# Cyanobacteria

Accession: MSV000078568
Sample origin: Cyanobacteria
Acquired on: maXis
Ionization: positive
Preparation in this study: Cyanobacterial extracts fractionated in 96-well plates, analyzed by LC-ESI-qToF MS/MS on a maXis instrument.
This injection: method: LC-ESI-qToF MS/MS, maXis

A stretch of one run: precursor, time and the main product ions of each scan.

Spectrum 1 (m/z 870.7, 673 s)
159.0 0.28
227.0 1.00
355.2 0.14
362.9 0.15
430.9 0.25
498.9 0.14
533.3 0.36
534.3 0.14
593.3 0.14
868.7 0.14

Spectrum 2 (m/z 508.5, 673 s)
67.7 0.04
89.0 0.04
256.3 0.08
256.3 0.10
257.3 0.04
439.1 0.05
456.9 0.04
506.5 0.12
506.6 0.09
508.6 1.00

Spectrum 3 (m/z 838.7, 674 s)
159.0 0.32
226.9 1.00
228.0 0.17
362.9 0.29
430.9 0.37
498.9 0.17
566.9 0.29
567.9 0.18
634.9 0.38
702.9 0.49

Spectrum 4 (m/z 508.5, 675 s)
189.0 0.04
228.2 0.05
256.3 0.09
314.6 0.04
358.9 0.04
371.2 0.07
505.5 0.05
506.3 0.05
506.6 0.09
508.6 1.00

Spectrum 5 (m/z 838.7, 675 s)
120.7 0.09
159.0 0.15
227.0 1.00
362.9 0.37
430.9 0.33
498.9 0.09
566.9 0.38
634.9 0.18
702.9 0.24
770.8 0.11

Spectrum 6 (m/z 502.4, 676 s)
159.0 0.09
184.9 0.05
227.0 0.26
229.0 0.06
252.9 0.05
320.9 0.06
388.9 0.05
500.5 0.16
502.4 0.04
502.5 1.00

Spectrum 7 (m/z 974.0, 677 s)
159.0 0.14
227.0 0.81
362.9 0.22
430.9 0.17
494.6 1.00
495.6 0.38
522.6 0.19
702.9 0.17
770.8 0.25
838.8 0.20

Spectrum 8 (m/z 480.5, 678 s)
174.6 0.03
226.9 0.05
228.2 0.04
256.3 0.09
257.3 0.04
389.0 0.03
478.3 0.03
480.1 0.03
480.2 0.03
480.5 1.00

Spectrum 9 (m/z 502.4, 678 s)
98.2 0.05
159.0 0.06
227.0 0.13
228.0 0.05
252.9 0.08
388.9 0.05
500.5 0.12
500.7 0.05
502.4 0.06
502.5 1.00

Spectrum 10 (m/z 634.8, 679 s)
159.0 0.30
227.0 1.00
228.9 0.10
261.1 0.10
362.9 0.75
430.9 0.35
498.9 0.16
632.4 0.25
633.1 0.11
634.4 0.17

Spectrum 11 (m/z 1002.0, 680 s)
65.7 0.07
159.0 0.07
226.9 0.10
430.9 0.11
494.6 0.21
495.6 0.08
522.6 1.00
523.6 0.45
524.6 0.16
530.0 0.07

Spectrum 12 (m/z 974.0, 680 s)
159.0 0.09
227.0 0.31
244.7 0.07
362.9 0.17
430.9 0.14
494.6 1.00
495.6 0.40
498.9 0.08
566.9 0.09
838.8 0.15

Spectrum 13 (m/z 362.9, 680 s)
50.7 0.06
99.7 0.06
159.0 1.00
199.6 0.06
227.0 0.80
241.5 0.06
361.2 0.15
361.2 0.10
362.7 0.06
363.2 0.10

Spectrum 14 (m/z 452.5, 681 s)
163.9 0.09
181.0 0.08
318.9 0.08
381.3 0.07
384.2 0.09
385.2 0.18
449.3 0.08
450.2 0.07
452.3 0.07
452.5 1.00

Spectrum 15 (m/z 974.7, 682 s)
227.0 0.21
362.9 0.36
430.9 0.45
494.6 1.00
495.6 0.51
496.6 0.09
498.9 0.13
702.9 0.13
838.8 0.09
974.8 0.09

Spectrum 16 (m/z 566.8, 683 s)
159.0 0.21
227.0 1.00
294.9 0.23
362.9 0.88
363.9 0.12
430.9 0.44
498.9 0.11
502.5 0.13
522.6 0.15
566.6 0.16

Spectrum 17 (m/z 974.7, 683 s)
227.0 0.66
362.9 0.21
430.9 0.18
494.6 1.00
495.6 0.42
496.6 0.11
566.9 0.09
702.9 0.16
770.9 0.09
838.8 0.17

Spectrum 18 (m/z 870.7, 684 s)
227.0 1.00
285.0 0.12
362.9 0.20
492.2 0.16
566.9 0.31
634.9 0.16
769.6 0.16
867.6 0.27
867.6 0.16
870.7 0.11

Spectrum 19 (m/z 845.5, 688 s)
227.0 0.29
279.1 0.49
297.1 0.27
734.5 0.12
785.6 0.16
786.6 0.12
842.7 0.15
843.7 0.12
845.6 1.00
845.7 0.13

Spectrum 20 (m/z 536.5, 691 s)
256.3 0.07
268.3 0.07
284.3 0.11
285.3 0.08
312.3 0.08
318.7 0.07
533.3 0.11
534.4 0.07
534.6 0.11
536.6 1.00

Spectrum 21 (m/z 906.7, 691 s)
227.0 1.00
362.9 0.25
430.9 0.17
547.3 0.18
575.3 0.25
662.3 0.18
702.9 0.20
770.8 0.16
903.6 0.37
904.6 0.26

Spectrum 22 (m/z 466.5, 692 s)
116.1 0.02
159.0 0.02
168.4 0.02
227.0 0.02
287.0 0.02
385.2 0.03
450.9 0.02
463.3 0.02
463.8 0.03
466.5 1.00

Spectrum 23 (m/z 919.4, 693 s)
159.0 0.17
227.0 0.67
362.9 0.21
430.9 0.30
583.9 0.17
591.3 0.21
651.9 0.19
770.8 0.21
917.6 0.27
919.6 1.00

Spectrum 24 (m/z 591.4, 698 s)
122.1 0.04
456.8 0.04
492.6 0.04
516.5 0.04
588.6 0.06
589.4 0.11
589.4 0.05
589.5 0.06
591.5 1.00
591.6 0.05

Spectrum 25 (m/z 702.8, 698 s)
159.0 0.32
227.0 1.00
362.9 0.14
430.9 0.81
466.5 0.11
498.9 0.17
566.9 0.29
699.0 0.12
699.5 0.31
702.6 0.24

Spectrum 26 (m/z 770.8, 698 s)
159.0 0.18
227.0 1.00
228.0 0.08
362.9 0.17
430.9 0.22
498.9 0.28
566.9 0.19
634.9 0.15
702.6 0.09
767.5 0.08

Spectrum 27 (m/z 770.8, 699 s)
159.0 0.23
227.0 1.00
362.9 0.29
417.2 0.12
430.9 0.47
498.9 0.38
566.9 0.47
634.9 0.32
635.9 0.13
702.9 0.15

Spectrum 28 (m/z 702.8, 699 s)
159.0 0.45
227.0 1.00
294.9 0.12
362.9 0.35
430.9 0.74
498.9 0.19
566.9 0.18
699.5 0.51
700.6 0.13
702.6 0.19

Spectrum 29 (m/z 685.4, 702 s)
227.0 0.04
248.1 0.03
252.9 0.02
598.4 0.03
641.5 0.02
653.0 0.03
683.4 0.08
685.2 0.03
685.4 1.00
685.6 0.02

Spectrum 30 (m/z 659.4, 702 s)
159.0 0.11
216.9 0.09
252.9 0.11
370.8 0.08
591.5 1.00
592.5 0.45
593.5 0.16
657.4 0.17
657.6 0.10
659.6 0.09

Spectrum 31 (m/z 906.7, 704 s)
227.0 1.00
294.9 0.15
362.9 0.28
430.9 0.13
498.9 0.18
566.9 0.18
575.3 0.13
702.9 0.25
770.9 0.19
902.6 0.12

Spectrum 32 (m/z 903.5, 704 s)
227.0 1.00
241.2 0.14
362.9 0.29
430.9 0.31
576.3 0.15
634.9 0.25
702.9 0.24
833.8 0.17
901.5 0.21
903.6 0.25

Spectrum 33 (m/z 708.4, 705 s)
439.2 0.26
495.3 1.00
496.3 0.22
551.3 0.45
552.3 0.22
607.4 0.22
608.4 0.11
663.5 0.71
664.5 0.31
708.5 0.78

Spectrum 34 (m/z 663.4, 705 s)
159.0 0.21
227.0 0.25
383.1 0.20
439.2 0.65
440.2 0.23
495.3 0.95
496.3 0.27
592.5 0.23
607.4 0.37
663.5 1.00

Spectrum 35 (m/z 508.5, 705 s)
144.1 0.05
227.0 0.06
439.8 0.05
441.0 0.04
443.2 0.05
506.5 0.06
506.6 0.06
508.2 0.04
508.3 0.05
508.6 1.00

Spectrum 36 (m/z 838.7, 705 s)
159.0 0.22
173.1 0.17
177.1 0.15
227.0 1.00
228.0 0.17
362.9 0.25
430.9 0.27
566.9 0.53
634.9 0.38
702.9 0.33

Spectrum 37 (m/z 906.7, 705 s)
227.0 1.00
362.9 0.39
430.9 0.20
498.9 0.29
566.9 0.19
634.9 0.22
635.9 0.20
702.9 0.23
770.9 0.29
903.6 0.19

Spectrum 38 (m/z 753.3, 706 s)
159.0 0.07
227.0 0.12
685.4 1.00
686.4 0.48
687.4 0.16
709.4 0.08
710.4 0.06
711.4 0.10
712.4 0.06
753.4 0.14

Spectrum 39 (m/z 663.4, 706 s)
383.1 0.34
439.2 0.65
440.2 0.37
495.3 0.96
496.3 0.45
497.3 0.18
551.3 0.19
607.4 0.41
663.5 1.00
663.5 0.16

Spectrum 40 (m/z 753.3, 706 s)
94.1 0.05
227.0 0.08
685.4 1.00
686.4 0.51
687.4 0.14
709.4 0.08
710.4 0.05
711.4 0.12
712.4 0.08
753.4 0.08

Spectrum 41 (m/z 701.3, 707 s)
159.0 0.16
227.0 0.88
362.9 0.48
430.9 0.71
498.9 0.26
685.4 0.14
698.5 0.27
699.0 0.39
699.5 0.23
701.4 1.00

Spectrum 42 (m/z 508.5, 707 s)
45.0 0.05
159.0 0.06
181.1 0.05
227.0 0.15
256.3 0.05
270.3 0.05
278.2 0.05
409.9 0.06
505.3 0.05
508.6 1.00

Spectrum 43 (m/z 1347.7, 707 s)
227.0 0.03
430.9 0.03
498.9 0.04
685.4 1.00
686.2 0.04
686.4 0.33
687.4 0.08
688.4 0.03
703.5 0.03
1347.9 0.14

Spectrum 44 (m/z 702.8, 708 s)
159.0 0.51
227.0 0.88
362.9 0.28
430.9 1.00
495.3 0.34
498.9 0.16
566.9 0.29
663.5 0.20
700.5 0.19
702.4 0.46

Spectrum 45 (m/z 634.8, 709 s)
52.2 0.11
159.0 0.59
227.0 0.91
294.9 0.15
362.9 0.44
430.9 1.00
498.9 0.14
536.6 0.14
537.6 0.12
634.4 0.15

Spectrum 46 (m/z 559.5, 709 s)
123.1 0.10
130.5 0.10
226.9 0.10
420.9 0.15
455.2 0.08
522.7 0.08
557.4 0.11
559.4 0.29
559.5 1.00
559.8 0.08

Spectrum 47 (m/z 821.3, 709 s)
157.1 0.17
162.1 0.15
164.1 0.13
226.9 0.32
362.9 0.13
685.4 1.00
686.4 0.45
687.4 0.21
703.4 0.14
821.6 0.14

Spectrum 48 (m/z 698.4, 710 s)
159.0 0.62
226.9 0.97
311.3 0.23
362.9 0.30
430.9 1.00
498.9 0.31
566.9 0.43
664.3 0.21
696.5 0.26
698.5 0.89

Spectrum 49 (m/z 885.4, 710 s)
159.0 0.10
218.1 0.10
227.0 0.12
227.1 0.08
494.6 0.08
685.4 0.07
825.5 0.12
882.7 0.12
885.5 1.00
885.6 0.08

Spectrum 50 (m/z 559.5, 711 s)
218.9 0.05
220.9 0.05
375.2 0.05
400.5 0.05
425.1 0.08
556.3 0.05
559.2 0.05
559.4 0.14
559.5 0.05
559.5 1.00

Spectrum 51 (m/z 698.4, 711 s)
159.0 0.22
227.0 1.00
294.9 0.15
311.3 0.16
362.9 0.20
430.9 0.45
498.9 0.22
566.9 0.33
696.4 0.14
698.5 0.22

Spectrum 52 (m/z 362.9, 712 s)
88.9 0.07
149.0 0.07
159.0 0.72
208.0 0.06
227.0 1.00
291.1 0.06
361.1 0.10
361.2 0.10
362.7 0.07
363.2 0.09

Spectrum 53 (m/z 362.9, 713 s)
91.0 0.11
101.4 0.06
133.0 0.06
146.6 0.06
159.0 0.57
170.2 0.06
227.0 1.00
361.2 0.06
361.2 0.07
363.3 0.06

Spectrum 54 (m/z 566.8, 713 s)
159.0 0.61
227.0 1.00
294.9 0.18
334.3 0.09
362.9 0.65
430.9 0.50
510.6 0.11
521.6 0.09
548.5 0.11
566.6 0.10

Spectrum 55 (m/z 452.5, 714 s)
212.2 0.07
214.3 0.08
226.9 0.08
298.3 0.07
303.6 0.07
340.4 0.08
371.2 0.08
450.2 0.09
452.3 0.11
452.5 1.00

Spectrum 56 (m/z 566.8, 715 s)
159.0 0.42
227.0 1.00
282.3 0.12
294.9 0.51
362.9 0.81
363.9 0.10
430.9 0.53
431.9 0.07
564.6 0.14
566.6 0.12

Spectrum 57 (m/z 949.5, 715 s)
227.0 0.20
333.2 0.16
430.9 0.17
503.2 1.00
504.2 0.29
505.2 0.21
650.3 0.16
707.3 0.24
770.9 0.18
949.6 0.66

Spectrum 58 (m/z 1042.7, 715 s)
227.0 1.00
294.9 0.22
362.9 0.79
430.9 0.66
431.9 0.19
522.6 0.19
566.9 0.32
634.9 0.20
770.8 0.35
906.8 0.31

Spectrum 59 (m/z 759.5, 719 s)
227.0 0.03
362.9 0.04
535.3 0.07
558.9 0.03
647.4 0.12
648.5 0.06
756.5 0.08
757.5 0.04
759.5 0.04
759.6 1.00

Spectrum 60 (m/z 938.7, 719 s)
159.0 0.25
227.0 1.00
277.2 0.19
362.9 0.23
398.9 0.17
430.9 0.29
634.9 0.28
702.9 0.15
736.8 0.18
770.9 0.20

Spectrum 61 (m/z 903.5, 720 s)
159.0 0.23
227.0 1.00
362.9 0.24
430.9 0.25
498.9 0.25
634.9 0.55
702.9 0.18
770.9 0.17
901.5 0.27
903.6 0.43

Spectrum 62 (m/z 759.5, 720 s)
226.9 0.09
522.6 0.04
535.3 0.09
566.9 0.03
647.4 0.19
648.4 0.08
756.5 0.04
756.8 0.03
757.0 0.06
759.6 1.00

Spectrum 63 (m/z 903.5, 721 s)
159.0 0.15
227.0 1.00
362.9 0.17
430.9 0.22
498.9 0.21
634.9 0.26
702.9 0.17
770.9 0.31
901.5 0.30
903.6 0.25

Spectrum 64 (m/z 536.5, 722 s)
123.1 0.05
159.0 0.07
227.0 0.08
256.3 0.08
284.3 0.20
409.0 0.06
500.3 0.05
533.8 0.06
534.6 0.07
536.6 1.00

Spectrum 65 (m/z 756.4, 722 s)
227.0 1.00
253.1 0.47
496.3 0.30
535.3 0.44
556.9 0.29
647.4 0.96
685.4 0.32
686.4 0.37
711.4 0.39
756.5 0.87

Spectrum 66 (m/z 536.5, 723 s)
144.5 0.06
284.3 0.06
336.9 0.05
471.8 0.06
533.5 0.08
533.8 0.05
533.9 0.05
534.5 0.05
534.6 0.09
536.6 1.00

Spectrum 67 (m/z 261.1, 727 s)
154.5 0.07
176.1 0.07
181.0 0.08
207.8 0.07
259.0 0.11
259.1 0.13
259.3 0.12
260.9 0.09
261.0 0.09
261.1 1.00

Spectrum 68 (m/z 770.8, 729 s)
108.1 0.13
159.0 0.24
227.0 1.00
362.9 0.32
430.9 0.45
431.9 0.16
498.9 0.53
566.9 0.14
634.9 0.16
770.8 0.12

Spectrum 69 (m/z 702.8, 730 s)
159.0 0.36
227.0 1.00
362.9 0.39
430.9 1.00
498.9 0.23
566.9 0.24
600.5 0.17
634.9 0.11
699.5 0.11
702.6 0.38

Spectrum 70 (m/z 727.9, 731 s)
227.0 0.03
301.2 0.01
546.5 0.02
619.1 0.01
685.4 1.00
686.4 0.56
687.4 0.12
688.4 0.03
688.5 0.01
728.0 0.03

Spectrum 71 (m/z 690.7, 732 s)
216.9 0.17
227.0 0.12
257.4 0.12
270.3 0.10
686.4 0.21
687.4 1.00
687.6 0.20
688.4 0.21
688.5 0.11
690.8 0.21

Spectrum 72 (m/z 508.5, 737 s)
227.0 0.02
256.3 0.02
256.3 0.03
294.9 0.02
371.2 0.03
385.7 0.02
440.2 0.02
465.5 0.02
506.6 0.02
508.6 1.00

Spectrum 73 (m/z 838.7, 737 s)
159.0 0.12
227.0 1.00
362.9 0.20
430.9 0.16
498.9 0.09
566.9 0.33
634.9 0.15
702.9 0.24
703.9 0.08
838.8 0.09

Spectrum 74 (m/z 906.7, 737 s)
159.0 0.15
227.0 1.00
362.9 0.32
430.9 0.30
565.2 0.24
634.9 0.40
702.9 0.24
770.9 0.26
903.6 0.21
904.6 0.15

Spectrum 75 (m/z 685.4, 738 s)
75.5 0.01
213.1 0.01
227.0 0.03
227.7 0.01
362.9 0.02
566.9 0.02
668.4 0.01
683.4 0.02
685.4 1.00
685.6 0.04

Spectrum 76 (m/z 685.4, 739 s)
159.0 0.02
227.0 0.04
336.9 0.02
358.2 0.01
653.1 0.01
682.7 0.01
683.4 0.03
685.2 0.02
685.4 1.00
685.6 0.02

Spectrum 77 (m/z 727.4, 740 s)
227.0 0.10
320.9 0.05
407.4 0.03
685.4 1.00
686.4 0.72
686.5 0.04
687.4 0.12
688.4 0.04
727.5 0.05
727.5 0.06

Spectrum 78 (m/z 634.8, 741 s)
100.7 0.09
159.0 0.24
227.0 1.00
228.0 0.13
294.9 0.14
362.9 0.78
430.9 0.56
431.9 0.22
498.9 0.18
634.4 0.10

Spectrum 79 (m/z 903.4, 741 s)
159.0 0.28
227.0 1.00
362.9 0.52
430.9 0.18
498.9 0.19
625.3 0.24
634.9 0.31
702.9 0.19
770.9 0.21
903.6 0.27

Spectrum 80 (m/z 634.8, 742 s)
159.0 0.56
227.0 1.00
362.9 0.48
363.9 0.13
430.9 0.61
431.0 0.10
431.9 0.08
482.5 0.11
498.9 0.18
566.9 0.10

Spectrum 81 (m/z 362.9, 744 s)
159.0 0.88
227.0 1.00
228.0 0.13
229.0 0.06
294.3 0.06
294.9 0.09
359.2 0.06
362.7 0.07
363.2 0.12
363.2 0.14

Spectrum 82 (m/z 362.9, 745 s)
99.8 0.07
141.6 0.07
157.0 0.11
159.0 0.55
164.5 0.07
227.0 1.00
231.1 0.07
361.2 0.09
361.2 0.10
361.3 0.10

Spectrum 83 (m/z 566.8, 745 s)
159.0 0.38
227.0 1.00
282.3 0.17
294.9 0.47
362.9 0.94
430.9 0.57
498.9 0.13
548.5 0.12
564.6 0.16
566.6 0.19

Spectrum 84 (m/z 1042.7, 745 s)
227.0 1.00
294.9 0.19
362.9 0.44
430.9 0.37
498.9 0.22
566.9 0.24
703.9 0.14
770.8 0.26
906.8 0.25
907.8 0.13

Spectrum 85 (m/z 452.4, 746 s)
179.0 0.09
181.0 0.12
200.2 0.10
228.2 0.15
381.3 0.11
385.2 0.16
402.0 0.10
449.5 0.12
452.3 0.10
452.5 1.00

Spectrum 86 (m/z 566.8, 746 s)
159.0 0.38
227.0 1.00
228.0 0.06
294.9 0.22
362.9 0.79
363.9 0.09
430.9 0.60
431.9 0.11
564.6 0.10
566.6 0.22

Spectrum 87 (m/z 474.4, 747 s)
111.4 0.08
201.0 0.07
269.0 0.10
296.7 0.07
311.2 0.08
432.4 0.08
468.4 0.09
471.3 0.18
472.5 0.09
474.5 1.00

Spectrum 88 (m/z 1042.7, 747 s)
227.0 1.00
294.9 0.15
362.9 0.75
430.9 0.50
494.6 0.17
498.9 0.17
770.8 0.32
838.8 0.27
906.8 0.44
974.8 0.18

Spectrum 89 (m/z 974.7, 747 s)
227.0 1.00
362.9 0.38
430.9 0.13
494.6 0.14
495.6 0.12
498.9 0.10
522.6 0.52
702.9 0.23
770.9 0.16
838.8 0.34

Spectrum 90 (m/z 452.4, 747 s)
184.9 0.08
189.0 0.07
191.0 0.06
228.2 0.13
230.3 0.07
370.8 0.06
416.8 0.07
449.4 0.06
450.3 0.06
452.5 1.00
